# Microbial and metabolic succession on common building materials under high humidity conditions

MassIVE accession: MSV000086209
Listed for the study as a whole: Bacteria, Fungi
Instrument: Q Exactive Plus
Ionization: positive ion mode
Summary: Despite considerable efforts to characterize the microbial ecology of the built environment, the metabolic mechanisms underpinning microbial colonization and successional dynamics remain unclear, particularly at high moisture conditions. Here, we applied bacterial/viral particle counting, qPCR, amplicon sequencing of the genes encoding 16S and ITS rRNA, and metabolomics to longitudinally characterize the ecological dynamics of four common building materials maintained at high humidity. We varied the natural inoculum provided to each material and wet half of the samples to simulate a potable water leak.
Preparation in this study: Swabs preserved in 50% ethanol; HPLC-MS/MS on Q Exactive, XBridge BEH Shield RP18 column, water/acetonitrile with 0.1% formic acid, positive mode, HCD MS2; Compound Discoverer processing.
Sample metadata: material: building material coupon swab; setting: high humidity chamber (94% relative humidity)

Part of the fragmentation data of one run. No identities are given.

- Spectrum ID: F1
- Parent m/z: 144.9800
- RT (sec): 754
               m/e  RelativeIntensity
           62.9296                155
          103.9557                999
          121.9661                825
END

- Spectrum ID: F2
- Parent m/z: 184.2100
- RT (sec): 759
               m/e  RelativeIntensity
           69.0452                217
           75.0265                213
           93.0369                122
          143.0631                728
          167.0993                999
          169.0788                102
END

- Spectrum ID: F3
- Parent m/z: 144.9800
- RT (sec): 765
               m/e  RelativeIntensity
           61.9423                 41
           62.9296                161
           72.9195                 43
          103.9557                999
          121.9661                819
END

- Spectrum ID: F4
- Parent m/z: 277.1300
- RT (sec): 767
               m/e  RelativeIntensity
          105.0187                 47
          115.0389                167
          129.0184                164
          133.0493                129
          157.0492                999
END

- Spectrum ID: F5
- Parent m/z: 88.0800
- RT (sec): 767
               m/e  RelativeIntensity
           70.0658                297
           72.0451                 75
           76.0936                 71
           88.0761                999
END

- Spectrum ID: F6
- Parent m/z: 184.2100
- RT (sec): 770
               m/e  RelativeIntensity
           69.0453                224
           69.0704                 42
           75.0265                257
           93.0368                143
          143.0631                635
          167.0994                999
          169.0788                100
END

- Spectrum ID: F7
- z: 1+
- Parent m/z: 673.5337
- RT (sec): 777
               m/e  RelativeIntensity
           75.0265                999
           93.0370                297
          113.9377                 54
          117.0728                535
          152.1233                 54
          182.1131                 58
          207.1576                 53
          289.1596                 59
          304.2299                299
          328.2667                187
          335.2225                 60
          350.9400                 62
          371.7659                 54
          414.0315                 64
          595.6650                 78
          662.2097                 77
END

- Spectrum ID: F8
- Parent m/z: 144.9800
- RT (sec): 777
               m/e  RelativeIntensity
           62.9296                197
          103.9556                999
          121.9660                959
END

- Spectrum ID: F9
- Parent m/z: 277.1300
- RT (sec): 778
               m/e  RelativeIntensity
           72.9198                 47
          115.0393                105
          129.0182                203
          133.0499                 58
          148.8149                 73
          157.0494                999
          158.0516                 57
END

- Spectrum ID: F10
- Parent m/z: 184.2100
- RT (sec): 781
               m/e  RelativeIntensity
           69.0453                167
           75.0266                188
           93.0370                 50
          143.0632                516
          167.0994                999
          169.0789                 86
END

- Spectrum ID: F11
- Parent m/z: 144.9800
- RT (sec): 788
               m/e  RelativeIntensity
           62.9295                217
          103.9557                999
          121.9659                786
          131.9612                 59
END

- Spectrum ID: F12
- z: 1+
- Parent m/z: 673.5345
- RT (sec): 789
               m/e  RelativeIntensity
           75.0265                999
           93.0368                258
          117.0729                399
          286.2201                 53
          304.2295                257
          328.2650                144
END

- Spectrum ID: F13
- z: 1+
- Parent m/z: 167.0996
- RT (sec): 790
               m/e  RelativeIntensity
           61.9090                 42
           73.0653                116
           89.0602                136
          111.0207                240
          149.0234                324
          151.0962                107
          167.0990                999
END

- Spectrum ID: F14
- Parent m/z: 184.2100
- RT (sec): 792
               m/e  RelativeIntensity
           69.0452                223
           75.0266                233
           93.0368                112
          143.0631                762
          167.0993                999
          169.0786                 70
END

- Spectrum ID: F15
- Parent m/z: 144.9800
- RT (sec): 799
               m/e  RelativeIntensity
           62.9296                209
          103.9557                999
          121.9661                701
          131.9617                 81
END

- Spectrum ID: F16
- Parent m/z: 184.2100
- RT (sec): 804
               m/e  RelativeIntensity
           69.0453                233
           75.0266                271
           93.0370                 94
          143.0633                806
          167.0995                999
          169.0790                113
END

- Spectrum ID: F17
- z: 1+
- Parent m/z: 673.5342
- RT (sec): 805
               m/e  RelativeIntensity
           75.0266                999
           93.0370                229
          113.9336                 59
          117.0734                286
          148.8106                 79
          254.7854                 52
          304.2311                105
          328.2651                107
          463.4830                 75
          610.2055                 66
END

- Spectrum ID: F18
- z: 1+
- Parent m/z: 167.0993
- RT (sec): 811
               m/e  RelativeIntensity
           73.0651                256
           89.0599                131
          111.0206                250
          149.0236                311
          167.0992                999
END

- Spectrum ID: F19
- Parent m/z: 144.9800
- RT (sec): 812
               m/e  RelativeIntensity
           62.9295                 97
          103.9557                999
          121.9662                817
END

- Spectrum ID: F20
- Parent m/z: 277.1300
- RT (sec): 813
               m/e  RelativeIntensity
          115.0391                125
          129.0184                174
          133.0491                 65
          157.0492                999
END

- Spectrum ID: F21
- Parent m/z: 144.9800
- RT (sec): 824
               m/e  RelativeIntensity
           62.9296                250
          100.9128                 42
          103.9557                999
          120.0187                 40
          121.9662                903
          131.9611                 58
          144.9815                 55
END

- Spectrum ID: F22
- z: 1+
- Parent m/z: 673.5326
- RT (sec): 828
               m/e  RelativeIntensity
           75.0266                999
           93.0369                260
          117.0730                401
          286.2192                119
          304.2302                210
          328.2666                103
END

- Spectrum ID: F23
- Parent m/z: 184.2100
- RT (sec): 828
               m/e  RelativeIntensity
           69.0452                297
           69.0703                 41
           75.0265                354
           93.0369                142
          143.0631                885
          167.0994                999
          169.0787                 89
END

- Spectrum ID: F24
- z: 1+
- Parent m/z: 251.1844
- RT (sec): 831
               m/e  RelativeIntensity
           59.0498                494
           90.0251                 70
           98.9846                 79
          101.0599                107
          120.0570                 70
          125.8459                 68
          149.0231                999
          177.0555                 65
          190.8690                 69
END

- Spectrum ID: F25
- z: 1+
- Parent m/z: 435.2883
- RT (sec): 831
               m/e  RelativeIntensity
          157.0832                281
          321.2776                999
          322.2813                211
END

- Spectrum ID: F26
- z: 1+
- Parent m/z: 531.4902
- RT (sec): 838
               m/e  RelativeIntensity
           55.9746                 53
           75.0264                209
           90.0235                 64
          113.9373                 68
          117.0732                 95
          127.9380                 55
          185.1144                224
          186.2212                999
          204.1042                 58
          209.1696                 58
          304.2315                 90
          340.9218                 67
          421.4926                 68
          492.9804                 80
END

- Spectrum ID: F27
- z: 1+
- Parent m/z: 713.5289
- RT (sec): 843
               m/e  RelativeIntensity
           66.9624                 61
           80.9356                 72
          110.9969                 70
          113.9347                 77
          234.9731                 79
          336.0975                 74
          340.8692                 68
          368.2574                999
          369.2628                 88
          455.7399                104
          609.4617                107
END

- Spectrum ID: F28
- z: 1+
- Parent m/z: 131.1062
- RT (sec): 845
               m/e  RelativeIntensity
           73.0652                 97
           88.0046                999
           89.0023                175
           97.0097                601
           98.0075                129
           98.9615                 63
          115.9641                921
          117.9595                160
END

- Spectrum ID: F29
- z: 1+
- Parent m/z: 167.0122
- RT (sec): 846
               m/e  RelativeIntensity
           59.0498                 42
           73.0653                252
           84.9601                999
           89.0601                 76
          102.9705                 68
          111.0207                276
          125.9866                 54
          149.0233                183
          151.0962                 56
END

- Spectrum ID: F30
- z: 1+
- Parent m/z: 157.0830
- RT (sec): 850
               m/e  RelativeIntensity
           74.9380                212
           92.9483                 52
          115.9640                999
          157.0835                132
END
